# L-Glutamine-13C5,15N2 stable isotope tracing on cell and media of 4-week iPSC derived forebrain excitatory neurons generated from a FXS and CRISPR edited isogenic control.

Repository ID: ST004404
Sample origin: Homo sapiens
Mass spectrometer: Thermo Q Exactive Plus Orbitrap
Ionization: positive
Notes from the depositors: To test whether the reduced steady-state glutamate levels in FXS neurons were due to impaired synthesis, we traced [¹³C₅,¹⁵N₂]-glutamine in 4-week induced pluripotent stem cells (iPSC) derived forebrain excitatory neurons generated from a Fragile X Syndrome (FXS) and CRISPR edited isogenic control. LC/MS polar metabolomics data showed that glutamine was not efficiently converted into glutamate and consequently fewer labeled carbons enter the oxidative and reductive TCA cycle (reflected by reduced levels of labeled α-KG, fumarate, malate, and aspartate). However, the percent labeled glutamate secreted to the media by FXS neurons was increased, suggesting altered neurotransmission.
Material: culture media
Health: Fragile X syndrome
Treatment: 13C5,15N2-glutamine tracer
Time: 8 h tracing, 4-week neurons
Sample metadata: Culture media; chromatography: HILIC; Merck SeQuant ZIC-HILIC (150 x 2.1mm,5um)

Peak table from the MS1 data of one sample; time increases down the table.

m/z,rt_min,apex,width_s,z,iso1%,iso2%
124.044,15.21,9.4e4,204,-,-,-
452.880,15.21,5.0e4,61,-,-,-
297.242,15.26,4.3e4,52,-,-,-
196.126,15.26,4.2e4,20,-,-,-
181.108,15.26,3.9e4,41,-,-,-
96.958,15.26,3.8e4,30,-,-,-
235.180,15.26,3.7e4,17,-,-,-
172.146,15.26,3.6e4,43,-,-,-
179.107,15.26,3.5e4,12,-,-,-
141.051,15.29,1.1e5,190,-,-,-
274.910,15.29,5.5e4,13,-,-,-
135.067,15.29,5.3e4,57,-,-,-
141.077,15.29,4.1e4,13,-,-,-
388.181,15.29,3.3e4,12,-,-,-
175.090,15.31,3.5e4,29,-,-,-
139.018,15.33,6.6e5,399,-,-,-
74.099,15.33,7.2e4,16,-,-,-
137.984,15.36,1.2e5,117,-,-,-
375.937,15.36,6.8e4,132,-,-,-
212.212,15.36,4.9e4,38,-,-,-
165.077,15.36,4.2e4,29,-,-,-
119.090,15.36,4.2e4,10,-,-,-
280.984,15.38,7.9e4,172,-,-,-
211.097,15.38,3.6e4,36,-,-,-
99.100,15.38,3.4e4,33,-,-,-
212.033,15.38,3.3e4,33,-,-,-
187.144,15.41,4.6e4,22,-,-,-
212.085,15.41,4.0e4,23,-,-,-
106.053,15.41,3.4e4,22,-,-,-
133.076,15.43,4.4e4,25,-,-,-
160.181,15.43,4.2e4,16,-,-,-
171.138,15.43,3.8e4,25,-,-,-
200.165,15.43,3.8e4,9,-,-,-
221.017,15.45,6.8e4,184,-,-,-
303.921,15.45,3.9e4,16,-,-,-
117.139,15.45,3.5e4,25,-,-,-
167.154,15.45,3.2e4,16,-,-,-
183.149,15.45,3.1e4,10,-,-,-
159.162,15.48,6.6e4,74,-,-,-
182.024,15.48,6.2e4,120,-,-,-
